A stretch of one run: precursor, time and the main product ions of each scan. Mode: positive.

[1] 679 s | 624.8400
123.041; 493 / 137.056; 381 / 158.962; 438
216.923; 853 / 226.952; 2096 / 253.149; 350
477.985; 543 / 540.003; 853 / 622.032; 9999
623.029; 2004

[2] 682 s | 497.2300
90.977; 8559 / 123.042; 2013 / 158.964; 9999
175.036; 762 / 193.082; 1327 / 226.952; 4638
237.111; 1637 / 251.093; 705 / 253.104; 1006
307.148; 790

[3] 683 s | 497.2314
90.976; 9999 / 123.040; 2261 / 137.061; 1193
158.964; 7963 / 193.085; 1426 / 226.951; 4511
237.106; 1860 / 251.125; 1109 / 293.136; 1201
318.791; 1368

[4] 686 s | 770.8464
123.040; 799 / 158.965; 1529 / 200.949; 1045
226.951; 9999 / 242.950; 861 / 336.926; 879
362.925; 3515 / 430.914; 1977 / 472.899; 791
767.373; 870

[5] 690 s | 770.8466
123.039; 978 / 124.051; 962 / 158.965; 1108
200.956; 1093 / 216.920; 1448 / 226.953; 9999
237.110; 1240 / 267.123; 1078 / 362.925; 3464
430.913; 2356

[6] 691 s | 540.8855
158.964; 931 / 197.075; 867 / 200.952; 9999
226.952; 1465 / 237.108; 988 / 295.159; 798
311.149; 1177 / 336.927; 2815 / 539.248; 1194
539.319; 925

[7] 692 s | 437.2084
83.060; 5236 / 90.977; 4529 / 121.063; 4215
123.041; 9999 / 162.997; 6930 / 179.066; 3959
184.887; 6246 / 209.080; 5011 / 251.087; 4304
435.221; 4620

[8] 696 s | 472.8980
64.977; 695 / 137.057; 827 / 158.964; 1175
197.085; 883 / 200.952; 9999 / 336.923; 1034
339.145; 921 / 341.154; 818 / 403.132; 677
471.220; 930

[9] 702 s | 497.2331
90.977; 9999 / 123.043; 2357 / 158.964; 9960
209.076; 1122 / 226.951; 6484 / 235.130; 1235
237.112; 1422 / 251.124; 982 / 253.104; 1235
318.793; 1160

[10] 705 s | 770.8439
123.042; 1289 / 158.964; 2068 / 193.086; 1067
200.955; 1260 / 209.083; 1346 / 218.922; 1163
221.117; 1009 / 226.951; 9999 / 362.926; 5732
430.917; 3327

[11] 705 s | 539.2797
64.979; 1022 / 123.041; 2788 / 200.952; 9999
216.925; 1249 / 237.108; 1366 / 253.107; 1647
284.292; 1077 / 293.135; 1321 / 295.155; 1068
307.150; 1014

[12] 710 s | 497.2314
90.977; 6713 / 123.041; 1833 / 158.964; 9999
181.082; 789 / 209.079; 917 / 221.078; 951
226.951; 3132 / 237.110; 789 / 263.161; 917
495.262; 857

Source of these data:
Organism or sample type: Homo sapiens
Mass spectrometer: maXis
Preparation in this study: Stool extracted overnight at 4 C in 70% methanol with sulfamethoxazole standard, diluted 1:4; Kinetex C18 UPLC, Bruker maxis qTOF, positive mode, data-dependent MS2.
Run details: material: feces; clinical group: Crohn's disease
Project: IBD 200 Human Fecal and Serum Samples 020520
